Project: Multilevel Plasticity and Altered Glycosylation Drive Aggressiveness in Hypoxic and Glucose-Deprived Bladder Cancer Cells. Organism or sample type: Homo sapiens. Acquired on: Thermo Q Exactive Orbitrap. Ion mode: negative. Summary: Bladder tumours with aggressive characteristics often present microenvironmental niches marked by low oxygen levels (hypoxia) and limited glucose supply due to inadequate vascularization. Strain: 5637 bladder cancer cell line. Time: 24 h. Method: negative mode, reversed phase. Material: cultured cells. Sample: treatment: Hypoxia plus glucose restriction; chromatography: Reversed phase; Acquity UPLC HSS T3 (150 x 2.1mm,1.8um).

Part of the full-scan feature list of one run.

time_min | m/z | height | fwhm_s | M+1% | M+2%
5.85 | 213.1498 | 9.6e4 | 42 | - | -
5.85 | 296.8405 | 8.1e4 | 42 | - | -
5.85 | 242.9161 | 7.7e4 | 26 | - | -
5.88 | 318.9072 | 8.5e4 | 59 | - | -
5.88 | 310.9033 | 5.8e4 | 13 | - | -
5.90 | 292.8915 | 1.3e5 | 99 | - | -
5.90 | 214.8906 | 1.0e5 | 13 | - | -
5.90 | 279.1610 | 9.6e4 | 8 | - | -
5.90 | 369.8426 | 8.0e4 | 24 | - | -
5.90 | 375.8169 | 8.0e4 | 57 | - | -
5.90 | 150.9149 | 7.9e4 | 78 | - | -
5.90 | 332.7955 | 7.0e4 | 7 | - | -
5.90 | 176.9060 | 6.0e4 | 9 | - | -
5.90 | 182.8848 | 5.5e4 | 15 | - | -
5.92 | 184.9501 | 7.4e4 | 9 | - | -
5.92 | 464.8232 | 6.6e4 | 24 | - | -
5.92 | 175.0172 | 6.2e4 | 7 | - | -
5.94 | 241.1451 | 3.8e5 | 9 | - | -
5.94 | 360.9711 | 6.1e4 | 29 | - | -
5.96 | 201.1496 | 1.4e5 | 8 | - | -
5.96 | 180.0664 | 9.0e4 | 7 | - | -
5.96 | 316.8703 | 6.9e4 | 29 | - | -
5.96 | 321.8736 | 6.7e4 | 12 | - | -
5.96 | 313.0798 | 6.0e4 | 16 | - | -
5.96 | 249.1541 | 5.9e4 | 11 | - | -
5.99 | 313.2144 | 2.3e5 | 7 | - | -
5.99 | 177.0919 | 1.1e5 | 9 | - | -
5.99 | 214.8909 | 1.0e5 | 13 | - | -
5.99 | 192.9100 | 6.2e4 | 33 | - | -
6.01 | 199.1340 | 1.6e5 | 11 | - | -
6.01 | 186.8734 | 6.5e4 | 30 | - | -
6.01 | 344.8635 | 6.0e4 | 14 | - | -
6.01 | 154.0365 | 6.0e4 | 12 | - | -
6.01 | 469.7980 | 5.9e4 | 9 | - | -
6.01 | 311.8768 | 5.2e4 | 8 | - | -
6.03 | 257.1765 | 1.9e5 | 7 | - | -
6.03 | 274.8921 | 1.1e5 | 115 | - | -
6.03 | 192.9495 | 1.0e5 | 186 | - | -
6.03 | 338.8416 | 6.3e4 | 30 | - | -
6.03 | 203.8459 | 5.6e4 | 9 | - | -
